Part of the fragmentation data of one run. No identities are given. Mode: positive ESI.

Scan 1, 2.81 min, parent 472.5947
-----
(203.0564 29)
(219.0703 35)
(233.0776 30)
(234.0879 100)
(261.1095 38)
-----

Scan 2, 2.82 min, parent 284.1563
-----
(105.0354 18)
(107.0490 20)
(135.0804 16)
(140.9948 14)
(152.0643 14)
(163.0766 27)
(167.0706 100)
(177.0439 18)
(193.0851 16)
(195.0555 14)
(195.0979 18)
(265.1412 100)
(266.1471 13)
(282.1386 26)
(284.1556 49)
-----

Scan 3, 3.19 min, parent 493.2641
-----
(97.0307 9)
(105.0347 9)
(127.0407 19)
(153.0570 30)
(154.0612 11)
(185.0811 65)
(186.0871 10)
(247.0939 12)
(249.1127 13)
(251.1262 25)
(265.1125 10)
(265.1443 24)
(267.1579 100)
(281.1409 11)
(337.1068 9)
(435.2230 87)
(436.2336 21)
(493.2648 95)
-----

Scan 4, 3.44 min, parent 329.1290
-----
(105.0340 33)
(133.0586 5)
(135.0803 4)
(137.0603 15)
(149.0601 100)
(151.0779 4)
(163.0697 4)
(171.0331 4)
(185.0469 7)
(189.0399 5)
(199.0609 4)
(203.0598 11)
(205.0775 6)
(215.0598 5)
(229.0763 10)
(247.0868 20)
(283.1220 9)
(301.1333 18)
-----

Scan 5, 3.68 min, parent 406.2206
-----
(89.0608 13)
(105.0347 12)
(107.0485 6)
(124.0820 6)
(133.0847 10)
(149.0607 12)
(181.0503 6)
(207.0547 16)
(215.0218 7)
(218.1009 9)
(233.0740 16)
(251.0786 10)
(267.0581 6)
(285.0648 11)
(403.2068 13)
(403.7135 23)
(404.2111 11)
(406.2225 100)
-----

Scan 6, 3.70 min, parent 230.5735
-----
(77.0410 7)
(95.0499 10)
(100.9923 3)
(105.0353 92)
(106.0386 9)
(117.0014 3)
(119.0013 3)
(149.0606 54)
(150.0641 10)
(160.9921 18)
(163.0286 8)
(179.0027 39)
(180.0069 4)
(181.0424 3)
(197.0137 75)
(198.0169 6)
(215.0242 100)
(216.0274 10)
-----

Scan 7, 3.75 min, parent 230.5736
-----
(56.9695 6)
(77.0405 7)
(95.0507 12)
(105.0354 100)
(106.0392 10)
(117.0024 5)
(119.0024 3)
(145.0167 4)
(149.0609 47)
(150.0641 7)
(160.9924 21)
(163.0289 5)
(179.0030 41)
(181.0410 5)
(197.0136 65)
(198.0158 7)
(215.0247 97)
(216.0283 11)
-----

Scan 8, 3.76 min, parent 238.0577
-----
(77.0416 13)
(95.0501 12)
(105.0359 100)
(106.0390 12)
(132.9771 9)
(148.9922 8)
(149.0625 35)
(150.9857 65)
(151.9900 8)
(168.9949 26)
(172.9886 5)
(187.0001 6)
(194.9751 9)
(195.0090 11)
(197.0150 6)
(212.9881 16)
(215.0237 16)
(230.9950 7)
-----

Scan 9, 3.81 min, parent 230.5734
-----
(56.9693 2)
(77.0404 5)
(95.0515 9)
(105.0349 100)
(106.0392 11)
(117.0026 3)
(135.1212 2)
(137.0137 3)
(149.0602 40)
(150.0635 8)
(160.9930 14)
(163.0278 6)
(179.0034 32)
(197.0131 49)
(198.0194 5)
(215.0245 69)
(216.0278 5)
(217.0214 2)
-----

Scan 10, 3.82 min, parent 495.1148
-----
(151.0401 31)
(179.0007 22)
(197.0125 36)
(215.0247 74)
(233.0797 16)
(245.0722 13)
(249.0437 14)
(251.1616 22)
(263.0802 22)
(267.0567 90)
(268.0606 12)
(285.0214 19)
(285.0652 100)
(286.0679 16)
(301.1001 50)
(303.0332 70)
(305.0299 19)
(319.1114 13)
-----

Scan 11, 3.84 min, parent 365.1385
-----
(105.0341 20)
(123.0812 7)
(149.0258 8)
(160.9923 13)
(163.0300 6)
(179.0027 26)
(197.0135 54)
(209.0696 9)
(215.0238 100)
(243.0986 6)
(251.0567 7)
(251.1270 47)
(267.0557 13)
(285.0668 17)
(317.0322 7)
(349.1991 16)
(363.1863 9)
(365.1385 64)
-----

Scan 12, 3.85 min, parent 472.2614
-----
(89.0619 5)
(133.0872 5)
(144.0764 3)
(149.0586 5)
(177.1124 6)
(215.0214 6)
(233.0792 19)
(261.1120 8)
(263.0930 4)
(263.1276 5)
(265.1440 9)
(267.1603 3)
(285.0680 6)
(295.0535 3)
(313.0584 4)
(469.2514 19)
(469.7520 11)
(472.2598 100)
-----

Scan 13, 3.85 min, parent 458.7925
-----
(89.0608 8)
(105.0346 3)
(133.0856 11)
(144.0767 3)
(149.0592 3)
(177.1134 6)
(215.0225 7)
(233.0793 100)
(234.0835 15)
(247.0565 3)
(249.1099 3)
(249.1472 14)
(251.1232 4)
(251.1635 31)
(263.0818 3)
(285.0669 6)
(456.2466 5)
(457.2385 4)
-----

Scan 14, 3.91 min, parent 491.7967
-----
(73.0310 24)
(89.0615 100)
(102.0702 34)
(105.0332 21)
(124.0809 33)
(133.0871 91)
(144.0778 18)
(149.0649 18)
(177.1148 56)
(179.0059 19)
(197.0093 20)
(215.0231 36)
(233.0795 49)
(265.1504 21)
(267.0556 32)
(277.1022 22)
(281.1371 39)
(285.0686 59)
-----

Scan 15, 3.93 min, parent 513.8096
-----
(89.0621 88)
(133.0863 100)
(137.0949 20)
(144.0781 40)
(166.0909 25)
(175.1467 17)
(177.1114 60)
(193.1657 33)
(211.1688 27)
(221.1410 19)
(233.0769 42)
(277.1040 22)
(283.0296 26)
(285.0700 20)
(303.1235 16)
(305.1380 48)
(307.1539 25)
(337.0989 17)
-----

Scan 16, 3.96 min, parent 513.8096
-----
(58.0465 10)
(80.0563 14)
(89.0616 64)
(102.0714 10)
(124.0816 16)
(133.0874 100)
(144.0787 10)
(155.1013 18)
(177.1152 45)
(193.1580 9)
(215.0276 20)
(233.0790 49)
(267.0521 13)
(267.1539 11)
(277.1457 11)
(285.0671 29)
(287.0929 11)
(305.1379 34)
-----

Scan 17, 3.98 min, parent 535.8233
-----
(89.0617 69)
(124.0795 15)
(133.0879 100)
(144.0798 19)
(166.0901 26)
(177.1124 59)
(188.1063 14)
(215.0256 11)
(221.1401 19)
(230.0726 15)
(233.0782 16)
(240.1138 13)
(265.1106 17)
(277.1036 21)
(307.1948 14)
(323.1784 12)
(325.1274 77)
(337.1104 20)
-----

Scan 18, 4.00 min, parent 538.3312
-----
(80.0577 17)
(89.0619 58)
(102.0706 13)
(105.0347 10)
(124.0819 24)
(133.0860 100)
(144.0765 13)
(146.0977 11)
(177.1125 40)
(221.1403 14)
(230.0703 15)
(233.0775 12)
(261.1075 15)
(267.1635 12)
(325.1310 20)
(337.1098 17)
(535.2899 37)
(535.7952 21)
-----

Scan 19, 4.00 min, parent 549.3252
-----
(89.0617 8)
(133.0867 13)
(144.0766 3)
(177.1131 5)
(233.0807 17)
(337.1080 100)
(338.1115 22)
(339.1133 3)
-----

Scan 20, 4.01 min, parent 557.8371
-----
(89.0611 72)
(102.0670 17)
(133.0881 100)
(134.0890 12)
(144.0779 43)
(149.0634 11)
(166.0917 27)
(177.1147 43)
(188.1065 19)
(221.1387 24)
(233.0804 12)
(259.0864 13)
(277.1021 26)
(285.0703 13)
(337.1084 16)
(347.1467 12)
(349.2032 11)
(556.2825 12)
-----

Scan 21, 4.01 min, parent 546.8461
-----
(89.0617 6)
(102.0698 2)
(133.0870 8)
(144.0781 3)
(177.1113 3)
(233.0793 11)
(337.1078 100)
(338.1111 18)
(339.1143 2)
(545.2900 3)
-----

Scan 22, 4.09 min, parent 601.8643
-----
(89.0607 40)
(102.0684 20)
(124.0800 13)
(133.0875 100)
(144.0779 49)
(146.0927 17)
(166.0920 21)
(177.1145 52)
(188.1036 17)
(221.1406 22)
(289.1024 48)
(290.1122 14)
(337.1089 33)
(338.1075 11)
(365.1406 23)
(389.0490 11)
(407.0583 63)
(409.0576 24)
-----

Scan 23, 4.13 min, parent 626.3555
-----
(89.0621 2)
(133.0874 4)
(166.0895 2)
(177.1133 3)
(477.9936 2)
(478.9965 3)
(540.0110 3)
(541.0156 9)
(542.0153 2)
(559.0272 5)
(622.0356 6)
(623.0391 100)
(623.3488 3)
(624.0402 29)
(626.3560 43)
-----

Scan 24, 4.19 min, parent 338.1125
-----
(93.0716 28)
(105.0347 39)
(109.0651 25)
(123.0826 24)
(139.0809 22)
(149.0634 41)
(179.0038 21)
(197.0172 56)
(215.0240 68)
(215.0639 22)
(285.0676 21)
(336.1928 46)
(338.1122 100)
-----

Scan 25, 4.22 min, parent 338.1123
-----
(105.0341 45)
(107.0865 25)
(149.0580 46)
(179.0068 41)
(197.0134 36)
(215.0310 57)
(221.1086 25)
(336.1890 37)
(338.1107 100)
-----

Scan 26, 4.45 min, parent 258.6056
-----
(77.0396 2)
(95.0510 6)
(105.0357 100)
(106.0376 10)
(107.0396 2)
(133.0183 3)
(160.9924 7)
(163.0768 48)
(164.0801 7)
(179.0024 14)
(197.0141 35)
(198.0116 2)
(202.0148 2)
(215.0257 46)
(216.0281 3)
(233.0356 4)
-----

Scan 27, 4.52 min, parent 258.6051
-----
(77.0411 2)
(95.0520 4)
(105.0350 100)
(106.0384 8)
(151.0296 3)
(160.9920 8)
(163.0767 38)
(164.0790 4)
(179.0028 20)
(191.0610 3)
(193.0184 2)
(197.0143 42)
(198.0177 4)
(211.0299 4)
(215.0242 53)
(216.0277 5)
(229.0406 3)
(233.0372 3)
-----

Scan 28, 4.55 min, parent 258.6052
-----
(95.0493 4)
(105.0350 100)
(106.0388 10)
(131.0031 2)
(133.0179 3)
(151.0300 3)
(160.9929 12)
(163.0767 40)
(164.0810 6)
(179.0029 24)
(180.0077 2)
(197.0140 45)
(198.0173 4)
(211.0282 5)
(215.0244 64)
(216.0278 6)
(229.0399 4)
(233.0345 4)
-----

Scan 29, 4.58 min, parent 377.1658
-----
(105.0347 27)
(151.0303 3)
(160.9909 7)
(179.0019 18)
(191.0612 10)
(197.0134 30)
(197.0857 12)
(209.0703 14)
(215.0242 44)
(233.0351 4)
(249.1031 3)
(255.0563 5)
(258.1030 100)
(259.1055 8)
(277.0770 5)
(295.0882 22)
(313.0986 31)
(314.1033 3)
-----

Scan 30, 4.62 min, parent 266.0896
-----
(105.0356 60)
(130.9792 16)
(132.9746 8)
(148.9914 10)
(150.9865 100)
(151.9896 12)
(164.9644 11)
(168.9967 55)
(170.0002 9)
(170.9984 10)
(187.0094 8)
(191.0155 15)
(205.0174 10)
(207.0350 11)
(209.0270 37)
(212.9869 34)
(230.9988 13)
(253.0180 35)
-----

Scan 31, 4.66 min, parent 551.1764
-----
(160.9922 6)
(163.0773 13)
(179.0023 16)
(197.0132 28)
(215.0249 45)
(255.0563 11)
(261.1104 7)
(277.0768 13)
(295.0881 66)
(296.0924 10)
(313.0533 16)
(313.0983 87)
(314.1008 18)
(331.0645 100)
(332.0677 16)
(333.0620 27)
(399.1166 6)
(515.1981 11)
-----

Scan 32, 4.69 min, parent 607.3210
-----
(229.0754 3)
(247.0879 6)
(261.1133 7)
(262.1113 3)
(269.1101 5)
(287.1172 6)
(351.1889 10)
(352.1902 4)
(365.1377 10)
(366.1424 17)
(367.1496 3)
(369.1985 55)
(370.2000 9)
(371.2047 3)
(387.2083 100)
(388.2126 22)
(389.2152 3)
(607.3209 7)
-----

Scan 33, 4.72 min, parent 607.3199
-----
(247.0877 8)
(261.1119 10)
(262.1151 6)
(269.1079 7)
(287.1196 7)
(333.1772 3)
(351.1861 8)
(365.1385 14)
(366.1419 21)
(367.1461 6)
(367.2101 6)
(369.1029 4)
(369.1979 76)
(370.2031 17)
(387.2089 100)
(388.2122 22)
(389.2104 3)
(607.3217 10)
-----

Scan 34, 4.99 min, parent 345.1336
-----
(95.0495 5)
(99.0845 5)
(105.0350 85)
(106.0372 11)
(135.0441 27)
(149.0606 47)
(156.0803 11)
(157.0922 6)
(163.0762 100)
(164.0794 11)
(179.0713 52)
(193.1220 5)
(215.0201 10)
(293.2079 7)
(345.1329 29)
-----

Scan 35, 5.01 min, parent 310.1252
-----
(71.0149 9)
(86.9904 2)
(100.0228 9)
(116.0175 34)
(118.0336 20)
(166.9566 100)
(167.9600 3)
(168.9529 3)
(184.9687 7)
-----

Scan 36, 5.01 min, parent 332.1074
-----
(105.0347 19)
(109.1007 3)
(140.0135 30)
(149.0604 100)
(150.0633 11)
(177.0299 17)
(195.0383 2)
(332.1084 4)
-----

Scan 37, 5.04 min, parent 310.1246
-----
(71.0140 9)
(100.0227 11)
(105.0343 5)
(107.0855 2)
(116.0165 33)
(118.0328 25)
(166.9562 100)
(167.9585 4)
(168.9526 4)
(184.9663 10)
(197.0129 2)
(215.0227 3)
(293.2090 3)
-----

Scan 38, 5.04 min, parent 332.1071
-----
(105.0338 22)
(140.0148 16)
(149.0599 100)
(150.0629 9)
(177.0310 6)
(197.0126 2)
(215.0250 2)
(332.1054 3)
-----

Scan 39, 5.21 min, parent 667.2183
-----
(335.2208 3)
(337.1059 65)
(338.1095 12)
(339.1122 3)
(353.1011 100)
(354.1039 18)
(355.1068 4)
(609.2527 3)
(622.0317 4)
-----

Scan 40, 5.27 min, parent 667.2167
-----
(169.1028 8)
(227.1445 18)
(287.1641 8)
(335.1816 5)
(335.2215 9)
(337.1053 100)
(338.1067 15)
(353.1001 95)
(354.1039 21)
(369.1696 6)
(489.2085 9)
(490.2165 5)
(549.2354 25)
(550.2303 4)
(609.2527 46)
(610.2567 13)
(611.2610 5)
(622.0294 4)
-----

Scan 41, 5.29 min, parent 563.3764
-----
(105.0705 1)
(171.1004 1)
(183.1140 1)
(201.1222 1)
(227.1252 1)
(233.0806 1)
(249.1510 1)
(261.1058 1)
(323.1780 1)
(337.1048 2)
(347.1365 1)
(353.0997 4)
(354.1045 2)
(421.2572 1)
(447.2701 1)
(561.3448 5)
(563.3782 100)
-----

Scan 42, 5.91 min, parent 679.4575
-----
(184.0721 1)
(321.1059 2)
(335.2198 2)
(336.2203 2)
(337.1032 22)
(338.1063 6)
(341.1962 1)
(349.1452 3)
(363.1204 7)
(364.1264 1)
(365.1357 50)
(366.1384 13)
(367.1479 3)
(369.1898 2)
(381.1267 3)
(677.3835 1)
(677.4389 2)
(679.4570 100)
-----

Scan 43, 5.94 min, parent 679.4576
-----
(184.0697 1)
(335.2158 1)
(337.1035 17)
(337.2299 1)
(338.1055 4)
(341.1953 1)
(349.1401 1)
(363.1149 4)
(363.2092 1)
(364.1242 1)
(365.1328 32)
(365.2367 1)
(366.1354 7)
(367.1442 2)
(381.1270 1)
(677.3549 1)
(677.4337 2)
(679.4576 100)
-----

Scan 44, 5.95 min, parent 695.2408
-----
(335.2151 5)
(337.1031 31)
(338.1050 9)
(369.1938 3)
(379.1128 26)
(380.1168 9)
(381.1292 100)
(382.1316 30)
(383.1402 2)
(693.3677 3)
(693.4344 7)
-----

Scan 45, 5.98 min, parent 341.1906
-----
(95.0493 5)
(105.0334 100)
(106.0372 9)
(149.0584 63)
(150.0624 8)
(150.9818 23)
(163.0735 10)
(168.9939 10)
(176.9994 6)
(194.9735 4)
(195.0082 12)
(212.9830 20)
(220.9883 4)
(230.9943 8)
(238.9965 25)
(265.0111 6)
(283.0242 25)
(339.1104 8)
-----

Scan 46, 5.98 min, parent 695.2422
-----
(149.0594 5)
(184.0721 3)
(189.1086 3)
(227.1277 4)
(334.0969 15)
(337.1046 49)
(338.1045 9)
(379.1127 45)
(379.2121 4)
(380.1199 9)
(381.1280 100)
(382.1317 30)
(383.1329 4)
(385.1783 4)
(399.1791 3)
(451.0447 3)
(619.2217 3)
(693.4316 7)
-----

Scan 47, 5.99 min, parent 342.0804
-----
(95.0486 6)
(105.0336 100)
(106.0370 5)
(149.0590 81)
(150.0623 8)
(150.9831 28)
(151.9853 3)
(163.0743 6)
(168.9928 11)
(177.0004 5)
(194.9726 6)
(195.0090 14)
(212.9835 23)
(220.9863 5)
(230.9923 9)
(238.9982 25)
(265.0091 7)
(283.0248 26)
-----

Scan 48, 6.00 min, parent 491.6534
-----
(105.0335 31)
(106.0370 3)
(149.0588 53)
(150.0619 5)
(179.0002 4)
(197.0106 7)
(215.0213 9)
(267.0522 6)
(273.0760 3)
(285.0626 8)
(334.0945 100)
(335.0974 13)
(345.0633 3)
(371.0786 14)
(372.0831 3)
(389.0894 9)
(475.1050 30)
(476.1087 8)
-----

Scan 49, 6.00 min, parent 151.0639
-----
(77.0395 20)
(78.0428 2)
(95.0493 28)
(96.0524 3)
(105.0350 100)
(106.0380 15)
(149.0588 19)
-----

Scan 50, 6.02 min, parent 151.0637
-----
(77.0394 19)
(78.0424 2)
(95.0493 28)
(96.0531 3)
(105.0349 100)
(106.0379 16)
(149.0587 17)
-----

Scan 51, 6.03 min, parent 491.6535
-----
(105.0332 31)
(149.0586 55)
(150.0622 6)
(179.0005 4)
(197.0106 6)
(215.0210 10)
(267.0523 6)
(273.0756 2)
(285.0626 9)
(334.0944 100)
(335.0971 13)
(336.0912 2)
(345.0632 4)
(371.0786 13)
(372.0831 2)
(389.0888 8)
(475.1046 30)
(476.1075 8)
-----

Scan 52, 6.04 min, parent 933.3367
-----
(469.0455 7)
(619.2223 100)
(620.2260 34)
(621.2245 10)
(622.2256 2)
(637.2326 10)
(638.2350 3)
-----

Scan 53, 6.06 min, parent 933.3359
-----
(469.0453 8)
(470.0485 2)
(619.2226 100)
(620.2252 35)
(621.2233 11)
(622.2252 2)
(637.2321 10)
(638.2352 3)
-----

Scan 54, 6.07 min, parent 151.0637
-----
(77.0393 19)
(78.0428 2)
(95.0490 30)
(96.0521 4)
(105.0350 100)
(106.0381 14)
(149.0589 17)
-----

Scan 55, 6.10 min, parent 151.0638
-----
(77.0395 18)
(78.0425 2)
(95.0490 28)
(96.0524 3)
(105.0350 100)
(106.0378 15)
(149.0584 18)
-----

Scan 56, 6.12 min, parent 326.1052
-----
(95.0492 4)
(105.0334 71)
(106.0366 4)
(133.0975 4)
(149.0583 100)
(150.0583 10)
(181.0360 6)
(199.0435 21)
(207.0462 4)
(225.0598 10)
(303.0711 4)
-----

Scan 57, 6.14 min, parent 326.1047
-----
(105.0333 82)
(106.0360 9)
(149.0588 100)
(150.0613 17)
(181.0381 4)
(197.0117 4)
(199.0428 17)
(200.0463 5)
(225.0586 14)
(303.0719 12)
-----

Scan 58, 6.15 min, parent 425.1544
-----
(105.0324 9)
(149.0580 11)
(152.9930 3)
(159.1160 3)
(180.9865 5)
(271.0725 6)
(303.1143 4)
(425.1536 100)
-----

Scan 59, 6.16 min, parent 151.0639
-----
(77.0392 19)
(95.0490 32)
(96.0513 4)
(105.0359 100)
(106.0380 17)
(149.0577 17)
-----

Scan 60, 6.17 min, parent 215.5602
-----
(95.0485 14)
(105.0339 85)
(160.9898 41)
(179.0002 90)
(197.0099 100)
(198.0120 15)
-----

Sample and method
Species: Homo sapiens
Instrument: maXis
Preparation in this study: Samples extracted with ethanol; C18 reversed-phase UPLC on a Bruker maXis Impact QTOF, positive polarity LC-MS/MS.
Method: C18 RP-UPLC maXis Impact positive mode
Material: skin swab
Clinical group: healthy late preterm infant
